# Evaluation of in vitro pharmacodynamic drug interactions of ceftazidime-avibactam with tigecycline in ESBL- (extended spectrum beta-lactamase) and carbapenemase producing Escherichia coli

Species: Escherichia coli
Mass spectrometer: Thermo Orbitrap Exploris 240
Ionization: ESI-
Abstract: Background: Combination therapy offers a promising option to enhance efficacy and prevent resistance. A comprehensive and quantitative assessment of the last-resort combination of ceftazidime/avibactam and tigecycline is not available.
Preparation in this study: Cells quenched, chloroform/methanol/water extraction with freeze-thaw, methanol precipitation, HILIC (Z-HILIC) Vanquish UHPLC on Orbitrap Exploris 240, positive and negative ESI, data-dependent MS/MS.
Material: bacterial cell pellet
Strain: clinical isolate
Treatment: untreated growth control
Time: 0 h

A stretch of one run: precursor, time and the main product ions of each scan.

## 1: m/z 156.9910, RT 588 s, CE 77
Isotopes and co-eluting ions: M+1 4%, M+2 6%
42.3403 [4]
53.8946 [4]
59.0139 [100]
68.6518 [4]
78.2383 [5]

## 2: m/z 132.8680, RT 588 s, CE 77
47.9374 [4]
71.0658 [5]
105.8979 [6]
132.8681 [100]

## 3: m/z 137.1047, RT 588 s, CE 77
56.9657 [8]
59.0667 [9]
71.0587 [8]
137.1047 [100]

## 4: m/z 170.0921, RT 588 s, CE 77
60.4450 [68]
63.9244 [71]
72.0095 [79]
118.7120 [70]
126.8118 [66]
153.0658 [100]

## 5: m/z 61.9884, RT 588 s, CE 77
45.9935 [7]
61.9884 [100]

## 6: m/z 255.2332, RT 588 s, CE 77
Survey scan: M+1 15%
51.5743 [4]
255.2331 [100]

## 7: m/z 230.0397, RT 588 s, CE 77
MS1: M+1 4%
61.9884 [100]
67.0163 [5]
145.0623 [21]
153.0412 [6]

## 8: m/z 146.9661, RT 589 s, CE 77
45.9935 [4]
61.9885 [100]

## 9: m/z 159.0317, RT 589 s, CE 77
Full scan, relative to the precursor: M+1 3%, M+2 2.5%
59.0138 [22]
64.0488 [3]
69.0467 [4]
77.0286 [100]
99.9260 [10]
114.9492 [7]
116.9293 [22]

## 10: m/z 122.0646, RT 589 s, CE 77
41.3681 [7]
48.1271 [7]
49.5552 [7]
55.1681 [7]
61.9884 [43]
74.3881 [7]
76.0316 [100]
81.4339 [7]
93.6111 [6]
95.5965 [8]
122.0649 [22]

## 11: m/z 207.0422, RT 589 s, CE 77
59.5390 [9]
61.9884 [100]
66.5505 [8]
68.2259 [9]
89.3742 [7]
97.8171 [8]
100.2689 [9]
134.8728 [9]
150.0252 [8]

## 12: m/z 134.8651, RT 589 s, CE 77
43.4766 [5]
52.4141 [4]
54.8254 [4]
63.5000 [4]
66.7775 [4]
70.5366 [4]
74.0663 [4]
80.7617 [4]
130.1859 [4]
134.8655 [100]

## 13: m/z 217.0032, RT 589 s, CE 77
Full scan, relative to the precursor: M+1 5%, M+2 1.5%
49.9597 [4]
59.0139 [100]
156.0473 [3]
174.9931 [28]
217.0040 [8]

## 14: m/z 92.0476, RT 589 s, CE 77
40.6484 [7]
42.7008 [7]
78.5133 [7]
82.5676 [7]
92.0477 [100]

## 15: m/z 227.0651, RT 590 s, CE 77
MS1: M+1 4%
109.0412 [12]
127.0516 [37]
128.0359 [13]
145.0620 [100]

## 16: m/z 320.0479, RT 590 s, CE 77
52.8254 [53]
53.3240 [57]
55.6617 [56]
61.9886 [100]
67.8117 [58]
76.9655 [70]
171.6507 [60]
266.0958 [60]

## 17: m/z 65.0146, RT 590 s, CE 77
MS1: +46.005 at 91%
65.0146 [100]

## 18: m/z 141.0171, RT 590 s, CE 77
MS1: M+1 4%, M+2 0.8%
59.0139 [100]

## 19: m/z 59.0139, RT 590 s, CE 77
42.8170 [20]
59.0139 [100]

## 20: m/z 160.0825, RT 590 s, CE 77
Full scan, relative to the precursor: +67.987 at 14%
98.0630 [73]
122.9262 [26]
142.0722 [29]
143.0558 [61]
160.0828 [100]

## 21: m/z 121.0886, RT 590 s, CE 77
46.0272 [9]
121.0887 [100]

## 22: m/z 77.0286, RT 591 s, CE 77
49.4574 [1]
51.8046 [1]
53.1841 [1]
64.3886 [1]
66.3914 [1]
77.0287 [100]

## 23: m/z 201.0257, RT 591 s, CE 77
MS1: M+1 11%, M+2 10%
59.0139 [100]
157.0364 [6]
174.1864 [2]
201.0258 [4]

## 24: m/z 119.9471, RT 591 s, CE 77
52.1830 [6]
56.8122 [6]
61.4739 [5]
61.9885 [100]

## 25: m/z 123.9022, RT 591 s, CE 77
45.9949 [9]
47.0255 [8]
47.2176 [9]
74.3664 [10]
113.6494 [8]
115.2844 [10]
116.2495 [9]
123.9022 [100]

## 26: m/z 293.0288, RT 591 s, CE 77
90.0513 [14]
135.8448 [10]
192.1175 [18]
220.1473 [46]
221.1552 [100]
236.1063 [53]

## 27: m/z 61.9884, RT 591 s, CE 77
45.9935 [7]
61.9885 [100]

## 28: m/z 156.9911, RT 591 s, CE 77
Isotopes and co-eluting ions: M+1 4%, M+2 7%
42.9179 [3]
59.0139 [100]
72.3162 [4]
83.2317 [3]

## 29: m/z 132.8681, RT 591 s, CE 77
53.6047 [4]
55.8131 [4]
70.9409 [4]
132.8681 [100]

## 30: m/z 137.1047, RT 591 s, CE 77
57.2911 [7]
80.8451 [8]
137.1047 [100]

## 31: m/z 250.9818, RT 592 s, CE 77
58.0019 [76]
93.4900 [100]
171.2319 [92]

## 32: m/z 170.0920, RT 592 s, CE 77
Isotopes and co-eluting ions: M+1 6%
46.3951 [71]
51.2691 [67]
64.6728 [73]
77.7308 [73]
81.4048 [73]
86.1614 [73]
153.0663 [100]

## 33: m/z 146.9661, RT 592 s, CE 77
45.9935 [4]
61.9885 [100]
146.9669 [1]

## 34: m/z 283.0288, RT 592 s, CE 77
59.0140 [100]
70.0271 [36]
74.9690 [33]
120.9138 [33]
185.1984 [34]
201.0255 [42]
249.8959 [36]

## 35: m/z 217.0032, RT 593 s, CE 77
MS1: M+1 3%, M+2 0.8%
55.8985 [3]
59.0139 [100]
63.9508 [4]
174.9926 [28]
217.0034 [7]

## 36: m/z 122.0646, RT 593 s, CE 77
49.9534 [8]
58.8910 [8]
61.9884 [50]
76.0316 [100]
122.0648 [18]

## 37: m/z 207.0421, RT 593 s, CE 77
61.9886 [100]
145.0200 [16]
181.1013 [17]

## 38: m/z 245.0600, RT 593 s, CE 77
57.0201 [14]
61.9886 [50]
83.0914 [13]
160.0827 [100]
164.9051 [15]

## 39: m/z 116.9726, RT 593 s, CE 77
51.4105 [43]
63.5927 [42]
70.6612 [42]
73.0301 [45]
95.3369 [35]
98.7512 [40]
99.9259 [100]

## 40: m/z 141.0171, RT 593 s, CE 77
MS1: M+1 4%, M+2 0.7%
59.0140 [100]

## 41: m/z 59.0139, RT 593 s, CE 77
59.0140 [100]

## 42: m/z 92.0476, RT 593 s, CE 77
57.0322 [10]
65.0147 [12]
92.0477 [100]

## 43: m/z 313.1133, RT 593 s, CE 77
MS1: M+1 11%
127.0517 [31]
129.9205 [17]
145.0620 [100]
203.8707 [15]

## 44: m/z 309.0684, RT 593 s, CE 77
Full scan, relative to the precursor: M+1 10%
50.0950 [38]
93.0616 [37]
145.0626 [100]
237.7629 [43]

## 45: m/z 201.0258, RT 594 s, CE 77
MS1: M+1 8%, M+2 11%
46.0404 [2]
59.0139 [100]
157.0361 [6]
201.0260 [9]

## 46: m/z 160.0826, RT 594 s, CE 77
70.0404 [19]
74.0162 [10]
84.0515 [10]
98.0627 [76]
115.0893 [14]
143.0560 [39]
160.0826 [100]

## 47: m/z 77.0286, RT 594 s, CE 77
44.7794 [4]
46.9702 [4]
63.9936 [4]
65.3213 [4]
70.5614 [4]
77.0286 [100]

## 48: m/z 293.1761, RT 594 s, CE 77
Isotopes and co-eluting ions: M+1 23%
155.1710 [10]
220.1477 [47]
221.1550 [100]
224.1567 [12]
236.1047 [62]

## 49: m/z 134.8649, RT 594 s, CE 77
40.1439 [4]
43.0157 [4]
44.6277 [4]
60.7728 [4]
71.5421 [4]
120.4936 [4]
134.8657 [100]

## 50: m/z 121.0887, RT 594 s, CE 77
42.9431 [12]
121.0888 [100]

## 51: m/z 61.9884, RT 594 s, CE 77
45.9935 [7]
61.9885 [100]
